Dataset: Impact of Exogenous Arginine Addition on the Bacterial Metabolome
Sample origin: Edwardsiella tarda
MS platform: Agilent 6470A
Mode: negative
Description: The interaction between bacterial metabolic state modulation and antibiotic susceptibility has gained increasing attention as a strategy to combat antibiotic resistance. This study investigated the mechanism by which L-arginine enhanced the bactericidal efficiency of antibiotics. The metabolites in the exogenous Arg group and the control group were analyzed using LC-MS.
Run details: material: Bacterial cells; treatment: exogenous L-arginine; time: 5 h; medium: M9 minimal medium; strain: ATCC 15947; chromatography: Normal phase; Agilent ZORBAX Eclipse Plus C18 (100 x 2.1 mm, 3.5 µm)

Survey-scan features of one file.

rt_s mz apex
107 231.884 2.0e6
107 255.861 1.1e6
107 257.857 8.8e5
107 353.840 4.0e5
107 283.913 3.4e5
108 353.895 6.4e5
108 112.626 5.7e5
108 112.977 1.6e6
111 273.827 1.5e6
111 277.821 4.8e5
111 116.922 4.3e5
111 275.824 1.4e6
114 201.801 3.9e5
114 195.810 3.2e6
114 199.804 1.8e6
116 113.008 1.3e6
117 218.982 7.9e5
117 301.934 4.3e5
117 215.886 3.9e5
117 233.946 3.2e6
117 157.011 2.7e6
117 188.948 9.2e5
117 283.929 7.5e5
117 146.982 5.5e5
117 213.888 5.4e5
117 223.917 5.1e5
117 350.874 4.9e5
117 171.946 4.4e5
117 231.967 3.9e5
117 259.871 3.7e5
117 190.948 3.5e5
119 135.030 9.6e5
122 118.931 5.1e5
124 112.989 1.3e6
125 191.019 1.1e6
126 116.934 3.9e5
128 113.007 6.5e5
130 153.867 8.5e5
131 265.048 2.4e6
138 116.950 6.6e5
138 112.989 6.1e5
143 140.985 9.7e5
143 230.955 3.5e5
144 116.920 1.4e6
144 115.002 6.2e5
147 142.928 3.3e5
149 116.950 6.3e5
151 116.951 5.7e5
156 112.962 3.3e5
157 116.904 6.1e5
158 117.018 2.8e6
159 261.941 3.8e5
167 167.034 3.8e5
170 116.904 5.7e5
174 116.951 5.5e5
185 155.864 5.4e5
187 198.936 9.0e5
189 256.955 3.3e5
190 116.951 5.4e5
191 116.920 1.3e6
205 116.951 5.0e5
205 116.925 1.1e6
206 267.072 6.2e5
207 282.084 7.6e5
209 116.951 5.1e5
212 116.904 5.1e5
215 116.952 4.4e5
219 263.889 3.7e5
220 116.905 5.0e5
220 281.950 4.2e5
220 261.892 5.5e5
220 271.921 3.4e5
228 141.018 6.6e5
230 116.905 4.8e5
246 135.029 9.8e5
246 116.904 4.7e5
252 116.951 4.6e5
254 255.822 1.5e6
254 167.836 4.2e5
255 257.819 1.5e6
255 259.816 5.9e5
255 169.833 4.8e5
257 116.905 4.5e5
259 116.950 4.5e5
262 116.920 1.1e6
272 141.018 6.6e5
278 116.924 3.5e5
278 112.990 3.4e5
280 116.904 4.4e5
281 112.998 8.4e5
281 116.932 4.6e5
282 112.989 4.4e5
282 116.950 4.0e5
283 112.986 1.9e6
283 116.904 4.0e5
284 116.903 3.5e5
284 500.569 3.4e5
284 489.055 3.4e5
286 116.920 1.5e6
286 146.965 6.4e5
287 112.962 3.6e5
288 126.030 1.7e6
288 127.000 4.3e5
288 104.953 6.6e5
288 129.974 6.4e5
288 170.943 3.4e5
288 560.145 3.1e6
288 113.006 3.7e5
288 586.600 3.4e5
289 458.077 9.6e5
289 628.594 7.6e5
289 438.565 7.4e5
289 817.731 7.0e5
289 571.134 6.6e5
289 674.125 3.4e5
289 1091.294 3.4e5
290 450.079 1.5e6
290 461.593 1.4e6
290 484.596 9.3e5
290 736.704 7.3e5
290 426.560 3.8e5
290 929.242 5.9e5
290 1010.270 4.3e5
290 187.060 3.8e5
291 501.587 1.1e6
291 1272.872 5.4e5
291 678.120 3.9e5
291 611.137 3.5e5
291 620.597 2.2e6
291 595.663 2.0e6
291 572.114 7.1e5
291 1384.384 3.9e5
292 1029.792 2.8e6
292 1110.819 2.4e6
292 1191.845 1.4e6
292 1222.331 1.1e6
292 595.142 1.1e6
292 1303.358 9.5e5
292 1121.810 4.0e5
292 516.157 3.7e5
292 139.002 3.5e5
293 1080.334 3.2e6
293 1161.360 1.4e6
293 782.682 8.3e5
293 959.757 7.2e5
293 1040.785 5.0e5
293 265.083 3.8e5
293 1141.304 1.1e6
293 952.273 7.1e5
293 863.709 3.3e5
294 767.217 1.3e6
294 979.251 1.2e6
294 871.247 1.2e6
294 1060.277 1.1e6
294 878.730 9.4e5
294 785.206 8.9e5
294 707.195 7.9e5
294 797.703 4.5e5
294 189.057 3.5e5
294 1033.300 3.4e5
295 1351.407 3.1e6
295 790.220 2.9e6
295 394.125 2.2e6
295 709.193 2.2e6
295 732.260 2.1e6
295 1241.854 1.1e6
295 445.573 9.4e5
295 783.184 7.7e5
295 626.169 7.6e5
295 701.655 6.3e5
295 686.190 6.3e5
295 222.063 6.1e5
295 1373.390 5.4e5
295 1322.880 5.2e5
295 490.194 5.1e5
295 393.116 3.9e5
295 707.264 3.7e5
295 990.242 3.4e5
295 866.232 3.4e5
295 1189.354 3.1e6
295 1160.827 1.4e6
295 1130.342 1.3e6
295 704.179 6.9e5
295 1211.870 6.5e5
295 354.105 4.9e5
295 296.099 4.6e5
295 342.080 4.4e5
296 1049.316 1.7e6
296 1079.801 1.5e6
296 662.243 1.0e6
296 641.219 7.0e5
296 1027.302 3.8e5
296 968.288 2.2e6
297 545.150 3.0e6
297 477.172 3.0e6
297 887.262 2.1e6
297 998.774 1.1e6
297 917.748 7.4e5
297 567.132 6.7e5
297 457.087 4.8e5
